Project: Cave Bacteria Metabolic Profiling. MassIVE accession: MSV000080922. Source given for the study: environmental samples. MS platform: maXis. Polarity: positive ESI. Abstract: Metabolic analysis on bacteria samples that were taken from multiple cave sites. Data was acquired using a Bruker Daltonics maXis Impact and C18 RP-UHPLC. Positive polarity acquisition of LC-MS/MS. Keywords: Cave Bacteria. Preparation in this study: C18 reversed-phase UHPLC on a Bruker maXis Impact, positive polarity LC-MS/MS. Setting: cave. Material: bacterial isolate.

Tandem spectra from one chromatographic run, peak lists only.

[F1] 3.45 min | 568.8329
m/z (Th), int
86.0968, 6
116.0708, 4
120.0810, 7
136.0752, 5
147.0742, 4
159.0919, 5
169.1333, 100
170.1364, 10
171.1130, 4
183.1474, 4
186.1221, 4
195.0770, 7
197.1270, 51
198.1277, 7
203.1384, 6
213.0851, 11
215.1358, 5
226.1146, 5
227.1021, 5
229.1537, 5
230.1129, 11
231.1059, 4
231.1692, 8
241.0829, 11
243.1294, 4
255.0965, 7
268.1631, 4
292.1278, 3
310.2095, 5
328.2204, 24
329.2242, 7
338.1307, 25
339.1363, 4
399.2562, 10
409.2045, 10
437.1967, 7

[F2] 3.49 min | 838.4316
m/z (Th), int
155.0796, 15
183.1473, 15
211.1413, 4
217.1315, 9
230.1103, 50
231.1129, 4
240.1659, 4
245.1254, 16
252.1314, 17
253.1328, 3
268.1621, 3
337.2190, 64
338.2226, 12
342.1767, 3
365.2139, 78
366.2152, 13
399.1979, 10
440.2427, 8
462.2623, 4
484.2841, 3
497.2594, 4
512.2778, 6
577.2885, 10
578.2907, 3
581.3350, 11
582.3373, 4
594.3150, 100
595.3174, 33
596.3205, 7
609.3302, 36
610.3329, 14
611.3305, 3
741.3808, 6
742.3768, 3
821.4061, 5
838.4326, 85

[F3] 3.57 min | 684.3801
m/z (Th), int
86.0959, 21
120.0786, 3
129.0995, 4
143.1149, 6
155.0789, 3
171.1109, 6
183.1101, 7
183.1456, 3
199.1774, 9
200.1369, 22
201.1212, 3
213.0871, 3
214.1152, 4
227.1718, 10
228.1311, 100
229.1367, 14
230.1382, 3
231.0947, 39
232.0980, 5
243.1322, 3
244.1248, 5
279.1289, 7
286.1340, 4
296.1923, 13
313.2181, 35
314.2209, 6
326.2000, 4
341.2125, 82
342.2144, 18
344.1749, 8
357.1707, 5
409.2720, 5
426.3010, 20
427.3011, 5
454.2930, 24
455.2968, 8

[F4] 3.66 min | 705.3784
m/z (Th), int
104.0526, 19
133.0581, 12
155.0813, 13
157.1326, 10
159.0932, 12
171.1114, 16
182.0787, 11
185.1287, 27
185.1655, 23
201.1231, 24
213.1577, 16
215.1385, 29
229.1180, 22
229.1537, 11
230.1172, 10
233.0939, 53
240.0956, 10
243.1352, 21
244.0923, 56
244.1244, 19
258.1104, 15
261.0895, 100
262.0929, 12
284.1963, 19
342.1993, 22
357.1708, 16
360.1505, 11
374.1719, 88
375.1731, 22
409.1775, 12
413.2375, 29
426.1981, 24
428.2123, 15
445.2411, 11
473.2360, 41
474.2350, 21

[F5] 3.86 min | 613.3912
m/z (Th), int
86.0967, 8
101.0704, 3
120.0805, 5
127.0877, 10
129.1020, 5
132.1033, 3
136.0756, 4
143.1178, 9
155.0824, 78
156.0857, 9
157.0972, 7
171.1131, 11
187.1447, 29
188.1492, 3
201.1224, 7
215.1018, 3
215.1393, 9
229.1185, 3
240.1719, 18
241.1731, 4
245.1862, 21
246.1900, 4
268.1667, 61
269.1695, 11
270.1719, 3
286.1756, 6
302.2073, 6
353.2542, 6
369.2105, 4
371.1916, 4
381.2466, 4
399.2603, 100
400.2631, 24
401.2623, 3
482.2933, 4
484.2763, 3

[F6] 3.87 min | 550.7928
m/z (Th), int
86.0989, 5
120.0818, 10
133.0613, 12
136.0761, 46
137.0783, 5
155.0821, 33
156.0838, 4
183.1494, 29
184.1532, 4
185.1608, 4
197.1276, 5
211.1435, 4
213.0868, 26
214.0902, 6
217.1341, 31
218.1370, 5
230.1141, 100
231.1185, 14
233.1305, 4
235.1449, 23
236.1479, 4
240.1726, 8
245.1281, 15
252.1344, 19
263.1398, 12
293.1602, 5
331.2040, 4
337.2217, 45
338.2218, 11
360.1922, 7
365.2173, 32
366.2195, 5
371.2051, 4
399.2018, 9
439.2885, 4
512.2925, 4

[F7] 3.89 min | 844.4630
m/z (Th), int
86.0972, 27
169.1327, 18
185.1634, 11
197.1295, 30
215.1385, 35
225.1222, 11
243.1334, 100
244.1360, 18
247.1272, 16
261.1257, 12
288.1194, 19
328.2230, 82
329.2269, 21
338.2057, 16
342.2033, 24
344.1499, 12
356.2166, 56
360.2091, 13
372.1741, 13
374.2075, 14
401.2027, 31
455.2852, 14
467.2506, 16
485.2577, 58
486.2781, 18
514.2825, 22
570.3544, 15
598.3439, 47
599.3447, 16
604.2609, 13
669.4203, 12
697.4127, 28
698.4201, 16
841.4886, 12
842.5034, 14
844.4593, 31

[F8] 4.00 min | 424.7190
m/z (Th), int
110.0718, 100
120.0809, 42
130.0634, 23
136.0778, 20
143.1194, 40
159.0926, 16
164.1145, 17
166.0618, 25
169.1349, 21
178.1403, 16
183.1165, 16
183.1516, 21
187.1090, 22
193.0927, 17
197.1081, 18
197.1282, 27
199.1077, 19
201.1253, 45
205.0919, 15
217.0927, 15
229.1191, 28
235.1035, 28
263.1035, 20
263.1323, 16
277.1184, 17
280.1654, 16
296.1943, 16
297.1205, 21
298.1763, 20
303.1445, 28
304.1460, 19
326.1738, 21
375.1644, 18
382.1577, 23
397.2386, 34
398.2054, 20

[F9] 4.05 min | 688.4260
m/z (Th), int
86.0965, 80
143.1160, 26
155.0807, 23
159.0918, 21
169.1331, 100
171.1127, 69
183.1485, 22
197.1267, 87
199.1795, 30
201.1204, 22
205.0973, 29
209.0910, 27
213.1180, 22
215.1388, 39
227.1748, 41
229.1509, 22
233.1478, 71
243.1337, 26
244.1286, 42
263.1370, 34
268.1629, 43
300.1550, 59
310.2108, 49
326.2012, 21
368.2203, 54
371.2261, 33
379.1927, 22
393.2433, 22
413.2381, 22
417.7553, 23
464.2829, 32
466.2842, 55
515.8138, 27
558.3604, 26
572.3421, 27
638.3823, 60

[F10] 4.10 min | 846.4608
m/z (Th), int
86.0988, 11
199.1805, 28
213.1594, 7
215.1386, 11
227.1749, 73
228.1765, 8
229.1203, 14
229.1489, 8
243.1337, 36
261.0899, 19
279.1009, 12
281.2210, 7
326.2453, 11
342.2021, 23
343.2078, 7
356.2176, 100
357.2201, 27
358.2202, 8
378.1687, 10
410.2637, 9
441.3059, 13
455.2862, 32
456.2918, 8
469.3007, 61
470.3008, 17
471.2415, 9
491.2479, 9
540.3698, 11
568.3660, 32
569.3718, 12
572.3353, 8
584.3283, 9
621.2807, 7
697.4086, 16
698.4120, 8
846.4639, 19

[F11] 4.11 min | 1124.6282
m/z (Th), int
85.0320, 9
187.1058, 11
213.1251, 17
226.1174, 10
245.1239, 16
326.2136, 9
342.1826, 20
343.1798, 10
344.1737, 12
345.1831, 9
427.2637, 9
454.2248, 9
472.2360, 15
472.2845, 14
555.3356, 13
583.3248, 47
583.3798, 9
584.3251, 29
653.4045, 10
654.4166, 9
738.3062, 15
765.4432, 13
781.4540, 54
781.5783, 10
782.4554, 20
793.2883, 9
825.1901, 9
874.9962, 10
875.5179, 9
926.4962, 100
927.5001, 63
928.5032, 19
1075.9143, 9
1107.6195, 9
1122.6012, 9
1124.6257, 63

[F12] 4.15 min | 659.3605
m/z (Th), int
86.0991, 16
120.0809, 17
159.0930, 20
169.1361, 15
172.0976, 30
197.1310, 41
199.1095, 23
200.0950, 61
201.1244, 35
215.1390, 33
216.0986, 45
228.1310, 18
229.1163, 45
230.1177, 24
245.1146, 49
246.1442, 28
263.1389, 67
264.1425, 20
284.1617, 36
285.1807, 18
286.1422, 51
294.1426, 15
311.1697, 15
312.1558, 18
313.1748, 100
314.1773, 17
329.1793, 24
330.1670, 28
347.1917, 29
396.2126, 50
397.2401, 25
414.2241, 39
443.2460, 15
496.3140, 18
583.3188, 19
642.3436, 18

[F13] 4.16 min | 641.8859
m/z (Th), int
86.0964, 8
120.0830, 24
129.1031, 29
155.0810, 23
159.0918, 7
169.1346, 51
183.1500, 24
197.1299, 28
198.1318, 8
201.1246, 100
202.1280, 18
211.1450, 18
219.1489, 26
228.1701, 12
229.1202, 25
229.1575, 10
230.1227, 8
247.1441, 7
257.1975, 12
259.0900, 12
260.1974, 28
326.1727, 17
327.1767, 8
342.2378, 22
362.1694, 8
372.1746, 19
388.2916, 12
455.2123, 19
462.2833, 10
471.2411, 11
487.3581, 8
527.8278, 52
528.3329, 20
528.8289, 12
568.2983, 20
641.8906, 27

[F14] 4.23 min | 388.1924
m/z (Th), int
105.0716, 4
118.0657, 4
120.0822, 9
128.0640, 2
129.0723, 4
130.0674, 29
131.0713, 3
132.0828, 10
144.0838, 4
146.0615, 13
156.0830, 16
157.0880, 3
159.0941, 3
168.0832, 4
183.0943, 39
184.0786, 100
185.0814, 11
185.1073, 3
185.1274, 3
187.0740, 3
188.0743, 10
188.1460, 19
189.1499, 4
194.0632, 4
196.0787, 3
211.0870, 4
213.1288, 4
229.1009, 44
230.1059, 7
231.1518, 3
240.0680, 6
245.1671, 3
277.1599, 11
279.1461, 3
300.1596, 2
353.1487, 2

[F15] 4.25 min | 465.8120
m/z (Th), int
116.0710, 10
120.0827, 45
130.0640, 10
152.1268, 11
155.0831, 20
159.0781, 12
169.1370, 81
170.1324, 10
173.1264, 10
175.0898, 11
176.0765, 10
183.1544, 27
197.1320, 100
198.1347, 21
201.1282, 16
211.1467, 24
228.1509, 11
229.1574, 98
230.1615, 14
239.1811, 10
253.1170, 10
258.1534, 10
265.0958, 10
269.2057, 10
292.2028, 10
294.1848, 19
295.2016, 11
305.1485, 12
306.1629, 18
307.1612, 10
326.1706, 16
354.6885, 11
393.2511, 25
407.2679, 36
408.2678, 10
420.2022, 10

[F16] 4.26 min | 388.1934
m/z (Th), int
91.0559, 5
105.0726, 5
120.0824, 11
129.0718, 4
130.0676, 29
131.0707, 4
132.0830, 27
133.0829, 3
134.1021, 4
146.0643, 7
146.1029, 4
155.0902, 4
156.0850, 15
159.0940, 6
168.0827, 6
183.0957, 33
184.0792, 100
185.0852, 7
185.1073, 5
188.0747, 8
188.1469, 46
189.1507, 6
194.0643, 4
196.0777, 3
211.0904, 5
213.1332, 3
217.1732, 5
229.1020, 37
231.1544, 14
245.1684, 12
253.1403, 4
273.1629, 7
277.1179, 4
277.1598, 24
279.1549, 4
297.1640, 4

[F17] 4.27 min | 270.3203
m/z (Th), int
77.0426, 4
95.0882, 4
102.0919, 5
102.1309, 8
103.0622, 4
109.1075, 5
119.0065, 5
121.1586, 5
131.0726, 4
131.8726, 4
149.0676, 4
150.1398, 5
150.9862, 5
158.0835, 4
158.1931, 5
161.0001, 6
163.0343, 4
165.0022, 5
167.8151, 4
169.0999, 9
176.0984, 4
177.0969, 5
178.9827, 5
182.0629, 5
182.1130, 4
184.2107, 9
185.2164, 7
186.2248, 57
187.0687, 4
187.2289, 12
189.0723, 6
201.0813, 5
206.0501, 5
206.1186, 4
229.0952, 7
270.3202, 100

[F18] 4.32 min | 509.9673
m/z (Th), int
86.0985, 33
102.0591, 17
115.0896, 17
116.0738, 17
120.0851, 33
129.1047, 24
130.0695, 17
158.0954, 20
169.1372, 38
172.0789, 17
173.0973, 22
175.1216, 40
184.0777, 16
185.1705, 32
197.1358, 35
201.1287, 100
211.1459, 23
213.1676, 16
217.0871, 16
219.1494, 21
227.0852, 15
229.1220, 42
230.1534, 17
243.1437, 23
255.1526, 35
256.1514, 26
263.1441, 18
272.1779, 29
310.2181, 23
320.2020, 26
339.2363, 20
365.2233, 28
371.2453, 23
401.1884, 37
484.3322, 59
485.3370, 16

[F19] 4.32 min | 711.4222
m/z (Th), int
86.1005, 51
120.0859, 33
136.0769, 46
159.1001, 52
169.1403, 28
181.1079, 23
183.1220, 23
185.1355, 23
187.1077, 22
188.1180, 23
199.1125, 63
199.1852, 21
201.0946, 24
201.1315, 34
219.1158, 26
227.1095, 84
229.1257, 44
229.1611, 29
244.1348, 27
247.1374, 40
261.1199, 27
261.1677, 23
326.1784, 25
327.1691, 22
338.1451, 23
343.1969, 23
344.1892, 100
346.1872, 22
398.2578, 32
416.2202, 22
454.2357, 28
455.2676, 23
496.3235, 43
497.3330, 27
551.3771, 22
583.3322, 47

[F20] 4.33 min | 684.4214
m/z (Th), int
110.0747, 16
120.0829, 15
129.1067, 16
132.0856, 13
159.0973, 19
169.1399, 12
183.1520, 100
184.1599, 14
187.0924, 21
197.1307, 14
201.1267, 16
209.1737, 13
211.1507, 69
215.1447, 31
216.1194, 15
221.1383, 12
223.1129, 12
227.1826, 12
231.1212, 13
231.1732, 16
244.1162, 38
246.1414, 12
256.1522, 18
310.2207, 40
326.2003, 13
341.1713, 25
342.1728, 12
367.2314, 17
392.1951, 14
395.2336, 13
409.2525, 23
441.3141, 50
442.3156, 30
454.2597, 18
508.3400, 18
525.3253, 17

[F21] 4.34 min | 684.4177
m/z (Th), int
86.0976, 23
120.0847, 56
132.0845, 17
136.0772, 26
147.1209, 19
159.0953, 34
183.1546, 100
188.0724, 17
201.1264, 21
209.1686, 17
211.1496, 64
212.1532, 16
213.1215, 20
213.1644, 17
215.1494, 27
217.1375, 16
229.1249, 15
230.1261, 15
231.1162, 19
231.1742, 21
244.1169, 33
256.1453, 18
263.1442, 15
295.1292, 20
310.2194, 15
341.1674, 21
382.1698, 20
384.2060, 15
389.1965, 17
409.2569, 20
410.2516, 16
442.3135, 17
486.2067, 16
500.7785, 15
601.8895, 15
682.3887, 14

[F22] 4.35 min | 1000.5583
m/z (Th), int
86.0987, 21
171.0798, 29
173.0995, 25
183.1578, 29
187.1103, 22
197.1344, 23
201.1274, 26
203.1019, 24
211.1496, 87
217.1314, 22
229.1255, 26
310.2186, 33
324.2397, 38
342.1914, 22
360.1810, 21
409.2863, 41
421.2924, 28
431.2432, 25
453.2823, 39
482.3068, 23
483.3110, 21
520.3627, 100
522.3729, 39
570.3071, 30
619.4286, 38
633.4399, 23
641.4033, 39
692.4671, 37
693.4547, 25
718.5087, 34
732.5060, 27
807.3718, 23
812.4392, 25
831.5858, 84
832.5980, 29
1000.5670, 28

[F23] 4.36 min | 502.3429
m/z (Th), int
98.0638, 5
116.0750, 5
120.0848, 10
155.0868, 5
169.1385, 8
171.1527, 30
172.0735, 4
173.0967, 100
174.0994, 10
183.1533, 55
184.1585, 9
185.1689, 5
188.0709, 5
197.1348, 9
199.1474, 25
200.1563, 6
211.1493, 71
212.1544, 11
213.1586, 9
214.1617, 8
229.1591, 5
239.1436, 7
245.1364, 6
264.8817, 5
282.2227, 8
296.2010, 4
308.2022, 10
310.2196, 18
312.2364, 10
374.1263, 4
397.2656, 5
407.2669, 4
409.2902, 16
411.2938, 4
421.2885, 8
423.3084, 4

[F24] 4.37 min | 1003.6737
m/z (Th), int
173.0974, 17
183.1520, 27
197.1248, 12
199.1501, 14
211.1480, 49
297.2041, 13
308.2056, 16
310.2209, 84
311.2262, 13
312.2323, 26
324.2367, 18
381.2892, 12
409.2912, 60
421.2879, 52
422.2893, 14
482.3049, 98
493.3799, 13
494.3807, 15
514.2819, 13
520.3632, 46
522.3820, 25
523.3798, 15
619.4354, 33
621.4501, 19
622.4432, 15
692.4426, 34
693.4421, 16
718.4977, 24
719.5043, 14
732.5165, 36
742.4681, 13
831.5826, 100
832.5940, 46
833.5756, 17
1000.5652, 15
1003.6821, 73

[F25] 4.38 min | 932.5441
m/z (Th), int
120.0815, 5
157.1361, 5
169.1074, 3
185.1336, 13
186.1349, 3
195.1182, 3
209.0995, 3
217.1403, 8
229.1614, 3
230.1149, 3
230.1483, 3
242.1577, 12
245.1351, 9
282.1869, 3
298.2235, 6
299.2199, 3
310.2202, 2
315.2467, 3
326.2130, 3
342.1920, 7
365.2324, 3
410.2137, 10
411.2166, 4
425.2234, 3
426.2859, 5
507.2716, 100
507.3842, 3
508.2735, 32
509.2759, 8
523.3351, 3
524.3284, 3
617.3263, 3
618.3184, 3
635.3369, 4
768.4627, 2
932.5458, 20

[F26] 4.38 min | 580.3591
m/z (Th), int
86.1005, 43
98.0676, 17
110.0751, 16
120.0842, 56
127.0907, 20
129.1059, 46
130.1073, 22
155.1216, 19
159.0953, 38
183.1181, 39
183.1522, 17
185.1695, 20
187.0931, 20
195.1162, 20
200.1444, 100
201.1293, 30
201.1446, 45
215.1419, 29
217.1423, 38
225.1637, 18
228.1414, 69
236.1854, 19
245.1360, 23
253.0626, 18
263.1519, 20
276.1793, 35
282.1882, 37
302.1187, 24
326.1791, 24
331.2392, 17
339.2281, 17
341.2254, 45
342.1868, 23
342.2291, 21
392.2048, 17
410.2635, 26

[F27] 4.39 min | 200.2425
m/z (Th), int
86.0960, 3
88.9532, 3
91.0596, 2
94.0813, 3
96.9385, 3
98.9752, 2
101.9497, 2
103.0566, 3
109.9943, 2
114.1328, 5
115.0632, 2
115.1378, 3
115.9658, 4
116.1474, 22
116.8441, 3
119.0634, 3
121.9283, 3
123.9936, 2
131.9769, 5
135.0929, 3
140.1460, 2
142.9722, 2
145.0786, 2
153.0258, 2
154.0825, 3
156.0777, 2
158.0632, 4
160.0814, 2
160.1166, 2
170.1362, 3
173.1283, 3
189.0485, 3
195.0786, 3
196.0042, 2
197.1915, 3
200.2430, 100

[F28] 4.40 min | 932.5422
m/z (Th), int
83.0876, 3
120.0833, 5
130.0692, 5
131.1205, 5
157.1377, 8
183.1593, 4
185.1337, 10
185.1630, 5
197.1288, 4
201.1262, 4
214.1614, 4
217.1399, 8
229.1220, 4
229.1619, 4
242.1552, 8
245.1337, 8
298.2199, 7
313.1641, 4
315.2478, 4
326.1767, 4
326.2164, 6
342.1855, 6
360.2012, 8
410.2163, 8
411.2253, 5
457.2621, 4
461.1639, 4
507.2712, 100
508.2760, 38
509.2772, 7
523.3259, 4
523.3558, 6
617.3081, 6
665.2066, 3
768.4374, 3
932.5438, 13

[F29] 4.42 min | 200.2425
m/z (Th), int
71.9142, 6
78.0423, 5
91.0557, 5
98.9888, 4
104.0598, 4
104.0740, 4
105.0680, 5
107.0146, 5
108.9563, 4
109.0719, 5
111.9415, 4
111.9794, 4
116.1463, 67
117.1490, 5
117.9790, 5
123.0148, 6
128.0608, 7
132.0488, 5
132.9668, 4
137.0334, 4
137.9635, 5
138.9576, 6
143.0314, 5
145.0616, 4
146.9712, 4
147.1303, 5
155.0582, 4
164.0159, 5
171.0940, 4
183.0993, 4
184.0985, 4
187.9483, 4
189.0372, 5
193.0433, 4
198.0799, 4
200.2428, 100

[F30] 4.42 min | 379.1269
m/z (Th), int
83.0530, 5
87.0510, 5
109.0268, 5
120.0854, 10
131.0729, 4
158.0905, 4
161.1381, 5
176.1067, 4
182.1906, 5
183.1181, 5
185.0726, 6
200.2411, 5
203.1142, 9
214.1262, 5
220.1149, 5
221.1037, 5
233.1946, 4
236.1032, 4
248.0949, 7
259.1741, 15
272.1608, 4
273.1521, 4
305.2328, 5
313.2166, 7
317.1777, 4
319.2041, 6
320.6868, 5
331.2244, 13
335.1773, 8
336.1960, 4
337.1910, 8
339.2261, 7
353.1914, 6
355.1983, 5
360.2231, 5
379.1273, 100

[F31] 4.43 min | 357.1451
m/z (Th), int
90.0475, 3
95.0118, 3
109.1057, 3
115.0607, 4
118.0416, 4
118.0697, 3
127.0041, 4
138.0015, 5
141.1045, 5
143.0760, 18
144.0844, 100
145.0864, 14
149.0631, 3
155.0306, 8
159.1043, 4
172.0594, 3
183.1136, 3
185.0754, 4
195.0894, 3
197.0349, 4
214.0720, 4
215.0511, 4
231.0985, 3
260.9198, 3
269.0689, 4
270.1184, 3
281.0804, 5
282.0840, 4
283.0634, 4
287.0957, 3
298.1057, 12
299.0515, 3
299.0947, 4
315.1302, 8
331.1992, 6
337.2248, 5

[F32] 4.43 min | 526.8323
m/z (Th), int
102.0569, 19
129.1048, 72
130.0645, 30
130.1046, 23
132.1048, 38
136.0777, 25
157.1009, 65
159.0955, 27
169.1380, 38
183.1136, 19
197.1316, 39
198.1330, 24
211.1474, 22
214.1233, 21
215.1403, 31
227.1215, 45
229.1631, 46
231.1690, 18
243.1411, 27
255.1173, 49
266.1538, 22
285.1625, 30
286.1464, 30
295.1490, 24
304.0948, 18
311.1783, 98
312.1745, 24
315.1366, 19
325.2140, 20
354.1821, 23
399.2273, 21
412.2042, 22
424.2587, 44
481.3004, 22
512.2748, 23
525.2989, 100

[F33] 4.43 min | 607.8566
m/z (Th), int
120.0848, 47
137.0823, 15
147.0797, 19
153.0674, 16
158.0630, 17
169.1388, 25
183.1546, 27
185.1691, 16
187.1500, 34
198.1134, 16
201.1195, 16
205.0816, 22
211.1451, 26
213.1265, 42
229.1215, 20
229.1581, 21
263.1110, 16
279.1399, 100
280.1465, 27
294.1871, 31
308.1396, 16
312.1967, 65
326.2072, 18
332.2008, 16
340.2298, 27
368.2580, 17
371.2317, 23
385.6509, 16
408.2787, 17
439.2501, 18
496.3548, 17
506.3455, 16
522.4794, 17
524.3606, 19
565.3770, 24
566.2611, 17

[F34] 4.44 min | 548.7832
m/z (Th), int
86.1001, 5
102.0571, 6
103.0545, 5
104.0555, 10
116.0703, 6
120.0832, 100
121.0863, 10
141.1061, 6
155.0847, 7
166.0904, 32
167.0958, 13
169.1079, 5
169.1375, 51
170.1429, 6
187.1108, 7
197.1346, 35
198.1343, 6
227.1158, 6
229.1086, 6
229.1206, 8
233.1698, 25
245.0803, 6
245.1379, 7
261.1665, 24
262.1763, 8
326.1754, 18
327.1771, 7
328.1776, 6
337.2119, 6
344.1516, 9
358.2223, 8
441.2054, 48
442.2089, 10
449.2081, 6
512.2747, 9
540.2712, 7

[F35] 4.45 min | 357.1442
m/z (Th), int
95.0152, 21
111.9889, 5
117.0786, 5
118.0459, 5
118.0675, 5
120.0855, 7
128.0591, 5
130.0655, 6
130.1597, 11
143.0758, 15
144.0849, 100
145.0867, 6
146.0388, 12
146.0569, 9
156.0170, 9
156.0454, 5
167.0291, 5
168.0903, 8
172.0588, 6
186.0916, 7
215.0525, 14
222.1217, 7
223.1164, 7
247.0935, 7
280.0974, 6
281.0780, 8
298.1057, 15
299.0841, 5
311.1222, 6
311.1500, 8
313.1379, 5
313.2070, 6
315.1475, 8
334.1853, 5
337.2074, 5
355.2150, 7

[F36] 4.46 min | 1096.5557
m/z (Th), int
104.0559, 9
143.1193, 9
159.0955, 10
169.1375, 27
197.1313, 11
233.1713, 11
261.1683, 38
298.1443, 10
298.1750, 9
326.1791, 29
326.2229, 10
344.1522, 27
392.2079, 12
441.2081, 65
442.2083, 11
443.2134, 10
458.2271, 11
489.2652, 9
509.2257, 14
510.2286, 10
512.2739, 12
522.2659, 10
540.2733, 37
588.3331, 21
671.3332, 11
687.3387, 9
705.3604, 100
706.3626, 33
707.3615, 13
717.3735, 11
800.4385, 12
832.4015, 19
836.4002, 24
931.4730, 30
932.4792, 19
1096.5522, 59

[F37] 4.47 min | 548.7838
m/z (Th), int
86.0993, 17
102.0574, 8
103.0617, 10
110.0741, 9
120.0836, 100
121.0857, 20
149.0708, 7
166.0892, 53
167.0922, 9
169.1368, 54
170.1393, 13
183.1610, 7
184.0768, 7
187.1108, 7
197.1357, 34
198.1371, 10
217.1434, 9
227.0742, 6
229.1053, 8
229.1558, 9
233.1721, 39
245.0797, 10
245.1283, 9
261.1669, 31
262.1682, 9
265.1537, 7
326.1730, 9
327.1779, 7
328.1692, 15
336.0932, 7
344.1418, 9
344.2001, 11
438.1694, 8
441.2031, 31
442.2094, 11
491.2223, 7

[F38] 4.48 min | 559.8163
m/z (Th), int
86.0994, 46
118.0883, 35
120.0823, 100
121.0894, 25
132.1029, 22
143.1207, 57
155.1173, 25
166.0891, 42
171.1184, 60
173.1327, 23
187.1098, 21
189.1280, 28
199.1057, 22
200.1385, 28
214.1589, 46
217.1346, 24
219.1555, 37
223.1846, 29
229.1245, 22
233.1694, 20
236.1078, 25
242.1545, 36
245.0954, 21
245.1346, 24
256.1276, 26
286.1431, 29
312.1956, 59
313.2157, 22
329.1449, 21
337.6890, 21
343.1608, 20
350.1865, 21
355.2432, 38
362.1738, 23
394.2016, 24
399.2347, 23

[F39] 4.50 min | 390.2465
m/z (Th), int
51.9412, 5
82.0704, 6
86.1044, 5
91.0594, 5
103.0584, 7
105.0746, 6
117.0750, 7
118.0898, 8
120.0822, 26
129.0723, 6
130.0689, 6
132.0838, 46
133.0858, 6
144.0694, 5
149.0310, 7
155.0831, 6
156.0972, 5
169.1339, 5
171.1121, 4
177.0929, 6
184.0798, 14
188.1476, 100
189.1501, 18
198.0126, 5
231.1534, 13
232.1536, 7
244.1826, 4
245.1674, 17
246.1758, 5
273.1730, 6
277.1624, 42
278.1704, 10
281.1235, 6
377.2264, 5
388.1634, 6
388.2919, 5

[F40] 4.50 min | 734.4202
m/z (Th), int
116.0724, 30
120.0826, 28
141.1022, 33
154.1241, 25
159.0961, 26
185.1396, 20
199.1807, 27
200.1431, 47
201.1283, 100
213.1242, 25
215.1454, 32
228.1371, 80
229.1239, 72
229.1560, 37
230.1229, 24
244.1009, 19
263.1528, 43
279.1726, 35
296.2008, 34
303.2253, 22
310.1105, 32
342.2086, 36
343.1695, 20
343.2021, 24
369.2104, 20
376.1976, 22
441.1930, 20
445.2313, 21
454.2039, 20
456.2481, 26
457.2557, 20
507.2673, 43
508.2714, 39
512.6975, 19
569.3448, 39
586.7062, 19
